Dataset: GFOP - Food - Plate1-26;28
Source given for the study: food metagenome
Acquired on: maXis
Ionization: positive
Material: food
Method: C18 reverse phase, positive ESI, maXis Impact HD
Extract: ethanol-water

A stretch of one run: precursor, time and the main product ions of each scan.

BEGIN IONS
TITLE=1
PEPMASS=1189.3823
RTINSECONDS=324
173.126 731
201.122 771
219.135 400
226.116 189
284.160 366
295.140 171
295.174 170
302.169 464
323.171 743
332.219 244
392.192 836
395.227 187
397.248 201
410.205 546
491.263 693
492.266 187
509.269 320
526.273 233
622.357 321
673.342 248
840.481 999
841.481 331
END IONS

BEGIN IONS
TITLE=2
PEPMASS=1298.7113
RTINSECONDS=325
199.106 54
227.102 151
300.191 64
340.162 64
342.181 63
344.181 999
345.185 132
454.231 51
455.265 111
472.241 76
583.323 413
584.327 140
638.348 129
682.386 52
707.374 61
926.496 336
927.498 160
928.500 70
968.011 50
968.524 55
1032.608 144
1033.612 105
END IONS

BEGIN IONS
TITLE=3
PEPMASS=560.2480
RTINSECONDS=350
145.047 38
177.006 38
191.039 44
253.193 106
263.060 390
271.206 109
272.065 57
279.041 97
315.036 52
321.050 43
323.081 74
344.085 101
349.070 45
353.091 421
354.095 45
363.059 54
397.311 59
423.078 153
441.092 64
525.111 50
543.124 53
560.247 999
END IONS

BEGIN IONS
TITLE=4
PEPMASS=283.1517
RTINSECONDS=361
115.054 171
135.044 301
143.049 221
151.099 38
159.044 51
171.044 200
173.059 81
201.054 999
202.058 56
END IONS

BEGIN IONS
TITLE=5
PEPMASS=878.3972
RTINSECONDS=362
308.125 999
309.129 185
326.136 146
456.690 98
457.191 59
590.252 44
590.754 37
593.261 38
END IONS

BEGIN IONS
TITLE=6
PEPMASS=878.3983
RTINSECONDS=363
308.126 999
309.129 182
326.136 142
456.690 45
END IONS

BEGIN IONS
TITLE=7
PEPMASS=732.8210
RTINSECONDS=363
286.143 66
305.116 181
308.125 71
314.121 232
323.125 100
348.111 69
447.686 881
448.189 443
448.453 33
448.687 146
449.191 49
456.690 999
457.192 726
457.688 222
458.190 71
458.696 52
468.203 34
590.254 128
590.761 86
END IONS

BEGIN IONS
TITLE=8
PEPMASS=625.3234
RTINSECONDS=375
324.157 65
477.988 39
540.005 118
558.013 45
622.028 999
623.030 269
END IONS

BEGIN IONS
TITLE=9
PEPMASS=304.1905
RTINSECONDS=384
106.085 31
135.044 999
136.047 103
156.135 34
159.078 30
182.156 36
187.077 99
213.088 66
284.294 64
302.305 411
END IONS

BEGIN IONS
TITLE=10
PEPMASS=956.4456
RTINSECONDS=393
334.141 999
335.144 212
336.152 44
352.151 134
END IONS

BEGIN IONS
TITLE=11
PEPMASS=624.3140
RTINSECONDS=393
112.076 37
227.070 150
312.159 290
313.163 53
477.988 36
540.005 96
558.015 31
622.028 999
END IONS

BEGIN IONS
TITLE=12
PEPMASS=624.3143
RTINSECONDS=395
112.076 112
169.064 64
197.059 37
199.075 65
227.069 581
228.073 86
312.159 999
313.162 198
314.166 30
477.988 32
540.005 99
558.016 30
622.028 920
END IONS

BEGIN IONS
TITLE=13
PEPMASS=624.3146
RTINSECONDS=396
112.076 154
169.064 46
197.059 34
199.074 48
227.070 384
228.073 56
312.159 698
313.162 135
477.985 33
540.006 99
558.018 35
622.028 999
END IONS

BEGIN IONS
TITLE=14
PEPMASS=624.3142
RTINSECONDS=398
227.070 41
312.158 74
477.989 32
540.005 100
622.028 999
END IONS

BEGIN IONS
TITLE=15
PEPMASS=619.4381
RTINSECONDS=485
247.931 23
289.940 38
290.930 23
291.941 29
331.952 65
333.950 27
351.958 42
353.957 38
373.965 27
393.970 137
395.964 34
413.974 106
415.972 87
455.986 145
457.981 33
475.995 139
477.989 258
540.005 694
541.008 69
558.015 257
559.019 31
619.439 999
END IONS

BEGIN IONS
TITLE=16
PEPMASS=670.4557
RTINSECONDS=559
667.405 65
670.455 999
END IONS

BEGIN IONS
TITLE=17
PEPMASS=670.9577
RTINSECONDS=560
668.412 71
670.957 999
END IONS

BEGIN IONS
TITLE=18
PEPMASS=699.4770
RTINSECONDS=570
365.100 55
699.475 999
END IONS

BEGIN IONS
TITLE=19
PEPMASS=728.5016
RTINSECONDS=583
186.123 40
728.496 999
END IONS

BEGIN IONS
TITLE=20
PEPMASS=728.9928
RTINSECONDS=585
447.282 46
505.338 53
679.475 45
727.488 176
728.999 999
END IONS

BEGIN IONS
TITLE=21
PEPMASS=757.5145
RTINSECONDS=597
117.090 29
184.074 20
365.115 25
447.304 25
505.333 34
563.379 38
621.418 28
679.455 30
755.444 41
757.519 999
END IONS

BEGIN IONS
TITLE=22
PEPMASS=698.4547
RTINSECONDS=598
87.045 50
229.136 43
365.107 82
417.244 43
675.450 75
675.950 96
676.457 66
698.449 999
END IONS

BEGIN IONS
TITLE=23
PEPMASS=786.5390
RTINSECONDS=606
117.088 21
136.050 19
184.074 43
190.906 22
284.813 19
365.109 38
447.296 29
505.333 33
563.371 35
621.424 23
786.536 999
END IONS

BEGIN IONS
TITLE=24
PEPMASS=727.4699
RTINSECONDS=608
87.045 45
591.364 34
704.475 46
704.974 31
705.473 34
727.471 999
END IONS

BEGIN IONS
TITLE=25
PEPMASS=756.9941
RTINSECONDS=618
365.107 32
417.239 32
533.328 54
649.420 32
733.473 58
733.984 63
734.496 32
755.454 89
756.994 999
END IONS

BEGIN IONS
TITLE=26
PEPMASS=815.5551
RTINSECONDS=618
117.088 21
175.129 29
186.125 39
215.143 22
284.811 24
365.111 24
389.250 41
447.291 34
505.339 49
563.380 32
621.417 34
679.465 26
737.495 38
815.563 999
END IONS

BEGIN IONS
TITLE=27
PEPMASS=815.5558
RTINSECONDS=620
117.094 18
157.104 16
313.194 16
389.248 26
447.295 33
505.339 32
563.376 28
621.421 23
679.454 19
738.501 16
795.548 24
815.559 999
END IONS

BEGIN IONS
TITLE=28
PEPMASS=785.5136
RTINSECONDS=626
88.047 20
190.904 25
200.123 47
284.821 28
649.416 25
707.443 20
762.531 41
785.515 999
END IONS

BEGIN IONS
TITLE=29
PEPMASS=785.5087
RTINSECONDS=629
87.046 33
184.073 39
190.899 43
533.322 67
649.408 39
707.455 49
763.018 36
785.513 999
END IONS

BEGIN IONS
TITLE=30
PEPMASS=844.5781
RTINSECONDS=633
117.091 24
157.104 21
186.125 22
190.900 18
215.146 46
313.196 19
389.258 25
447.292 28
505.329 18
563.372 26
621.415 17
679.459 30
680.461 21
737.498 23
738.495 14
844.581 999
END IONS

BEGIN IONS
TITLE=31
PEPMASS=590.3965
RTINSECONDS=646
310.311 79
331.212 55
365.101 99
505.339 62
587.549 81
588.549 113
590.400 999
END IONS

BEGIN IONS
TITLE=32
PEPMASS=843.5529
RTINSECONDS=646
200.122 19
365.101 29
399.235 18
417.246 51
533.330 24
591.366 39
649.417 30
708.465 27
765.498 17
820.559 23
821.061 30
823.530 23
843.553 999
END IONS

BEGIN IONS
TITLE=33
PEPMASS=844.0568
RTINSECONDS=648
87.042 23
115.074 20
417.245 43
475.287 30
533.330 34
649.417 29
708.454 21
765.506 26
841.572 26
844.057 999
END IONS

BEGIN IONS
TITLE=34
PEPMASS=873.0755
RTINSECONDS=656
99.081 18
157.121 15
190.907 23
200.121 50
319.213 21
365.106 35
366.102 16
417.247 23
475.285 34
533.329 28
591.373 34
592.375 18
649.409 30
707.453 46
708.459 18
765.484 21
823.545 30
849.563 24
850.599 16
870.595 25
871.096 20
873.077 999
END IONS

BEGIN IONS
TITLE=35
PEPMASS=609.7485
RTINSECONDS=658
331.213 33
389.256 36
607.518 51
609.746 999
END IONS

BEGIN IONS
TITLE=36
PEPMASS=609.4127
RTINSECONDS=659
117.092 45
203.097 38
380.254 33
429.287 42
447.290 39
496.327 37
505.343 54
606.424 39
609.410 999
END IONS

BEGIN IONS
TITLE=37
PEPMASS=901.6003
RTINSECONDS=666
157.121 17
190.900 14
261.169 15
417.245 37
475.288 24
533.320 19
591.364 21
649.412 14
707.453 44
708.451 13
765.498 28
814.532 14
823.524 13
824.547 13
881.577 20
899.114 27
899.625 32
901.597 999
END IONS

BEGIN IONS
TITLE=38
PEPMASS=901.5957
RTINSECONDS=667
87.042 21
99.081 17
157.123 32
200.120 22
359.205 26
417.247 36
475.288 37
533.333 27
534.321 16
591.375 29
649.414 47
650.421 27
707.458 29
708.462 15
765.500 26
823.532 26
878.596 21
899.114 40
899.626 16
901.595 999
END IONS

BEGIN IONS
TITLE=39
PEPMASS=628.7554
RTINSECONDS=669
342.209 50
365.109 60
389.248 42
409.286 40
447.296 56
505.327 48
628.758 999
END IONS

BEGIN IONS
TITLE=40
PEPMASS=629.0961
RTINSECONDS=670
117.959 24
351.226 25
365.104 47
371.239 26
380.249 24
409.273 42
438.286 33
447.291 53
448.304 24
467.319 31
505.333 30
563.374 27
585.533 29
621.423 32
629.093 999
END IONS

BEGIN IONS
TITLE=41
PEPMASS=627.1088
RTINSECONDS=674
117.091 117
331.205 108
365.093 94
380.245 104
389.251 107
438.289 137
447.292 179
496.835 82
505.326 83
506.334 83
525.355 96
542.011 117
563.371 103
621.417 138
624.033 999
624.376 279
625.038 184
END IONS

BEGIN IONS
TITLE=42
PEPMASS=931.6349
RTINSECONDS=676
87.045 32
176.067 23
235.155 24
417.246 23
475.289 34
533.327 37
591.373 45
707.468 30
765.492 35
882.585 26
928.141 38
928.642 25
929.649 22
931.630 999
END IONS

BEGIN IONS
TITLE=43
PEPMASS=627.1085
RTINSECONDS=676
365.104 213
438.291 185
505.334 140
542.003 158
613.077 142
624.033 999
624.389 312
END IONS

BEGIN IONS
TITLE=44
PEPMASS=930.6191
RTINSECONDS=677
87.045 20
99.082 16
117.091 17
359.201 23
365.106 27
417.241 23
475.286 51
533.331 48
534.333 16
591.369 39
649.410 26
707.453 37
765.490 38
766.519 16
823.536 32
881.579 29
882.586 18
928.655 29
930.619 999
END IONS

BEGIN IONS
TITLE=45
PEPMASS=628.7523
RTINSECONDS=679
365.102 79
613.070 133
628.751 999
END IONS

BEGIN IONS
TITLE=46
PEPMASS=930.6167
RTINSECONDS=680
175.132 35
200.126 28
475.295 34
591.379 32
649.416 37
707.454 33
765.500 43
928.130 30
930.616 999
END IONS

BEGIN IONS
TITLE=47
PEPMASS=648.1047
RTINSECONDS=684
99.079 25
117.092 21
203.050 21
409.261 21
409.774 26
467.307 27
467.813 20
505.345 29
563.375 28
648.104 999
END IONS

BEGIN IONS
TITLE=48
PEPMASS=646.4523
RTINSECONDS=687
157.100 616
313.196 691
365.105 951
400.275 520
409.264 547
417.245 609
438.293 691
447.298 671
467.307 602
496.330 992
496.837 527
505.334 910
506.342 650
563.371 780
621.425 719
632.087 999
633.108 910
END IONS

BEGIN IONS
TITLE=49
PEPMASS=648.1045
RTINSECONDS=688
157.124 14
365.103 13
380.742 17
389.242 16
394.244 14
409.267 21
438.287 23
447.301 25
452.283 13
475.282 19
496.333 18
505.334 17
510.340 13
533.330 13
563.378 22
591.356 14
621.426 27
632.083 15
632.426 24
632.755 13
633.089 13
648.103 999
END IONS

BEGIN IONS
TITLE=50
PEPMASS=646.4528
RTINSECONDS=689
135.003 536
365.103 646
389.249 999
394.253 575
409.259 594
447.295 914
475.286 516
481.306 627
505.337 908
563.373 738
621.423 888
632.083 836
643.784 614
END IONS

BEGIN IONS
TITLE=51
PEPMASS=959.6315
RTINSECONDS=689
87.043 34
99.081 31
157.104 33
157.123 48
206.142 28
447.298 25
475.289 62
591.371 24
707.446 44
765.514 39
823.534 28
881.583 30
957.163 46
957.663 52
959.638 999
END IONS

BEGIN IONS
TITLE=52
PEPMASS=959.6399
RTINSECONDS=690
99.077 22
157.115 22
197.115 25
475.291 27
533.329 41
591.371 20
707.457 32
765.502 59
881.583 30
939.624 29
957.662 48
959.637 999
END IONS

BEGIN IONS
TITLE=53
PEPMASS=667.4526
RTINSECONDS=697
135.001 53
438.283 70
651.776 56
667.446 999
END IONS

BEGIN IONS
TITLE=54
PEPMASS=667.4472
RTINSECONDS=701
135.003 22
203.126 15
380.244 17
389.250 18
409.269 14
423.264 17
438.291 22
448.292 14
452.293 15
467.301 23
475.292 17
496.326 14
533.326 30
563.370 18
591.373 21
621.416 18
651.438 30
651.769 36
652.107 34
652.432 14
665.523 17
667.448 999
END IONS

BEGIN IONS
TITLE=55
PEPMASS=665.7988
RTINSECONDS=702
87.046 332
135.002 607
176.066 376
409.271 744
423.257 328
447.296 542
475.301 340
496.831 671
510.561 324
563.358 485
621.420 951
649.420 469
651.432 829
651.770 999
652.099 716
663.462 530
END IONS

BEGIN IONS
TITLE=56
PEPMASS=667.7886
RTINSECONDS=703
162.051 15
176.066 19
365.227 13
409.264 19
409.771 18
414.255 13
417.256 13
423.263 15
447.288 33
452.289 18
467.307 13
475.287 13
481.305 15
505.332 21
525.354 13
563.372 19
591.366 18
621.421 21
651.430 25
651.757 19
652.110 14
667.787 999
END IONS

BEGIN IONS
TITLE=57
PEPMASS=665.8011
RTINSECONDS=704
135.001 574
136.060 682
331.217 540
365.109 594
409.266 716
409.772 635
417.254 513
452.284 749
467.295 513
475.284 520
525.350 797
533.337 587
651.431 716
651.767 999
663.450 648
END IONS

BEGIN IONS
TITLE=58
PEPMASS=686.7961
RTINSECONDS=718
135.003 47
176.064 32
380.251 29
409.266 27
423.262 33
525.855 24
533.331 29
554.380 23
559.516 91
560.519 33
591.368 20
649.422 25
670.783 39
671.107 29
684.453 22
686.794 999
END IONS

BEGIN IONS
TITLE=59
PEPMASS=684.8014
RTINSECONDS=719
176.065 575
258.166 380
423.265 524
438.287 455
467.817 509
496.330 649
559.518 859
670.781 669
671.119 999
671.444 490
END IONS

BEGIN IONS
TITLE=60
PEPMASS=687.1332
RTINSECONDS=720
135.003 22
176.066 40
186.124 22
389.248 24
409.276 22
417.252 28
467.306 39
475.281 20
559.519 30
604.787 19
671.123 46
671.449 24
679.461 19
685.440 157
687.135 999
END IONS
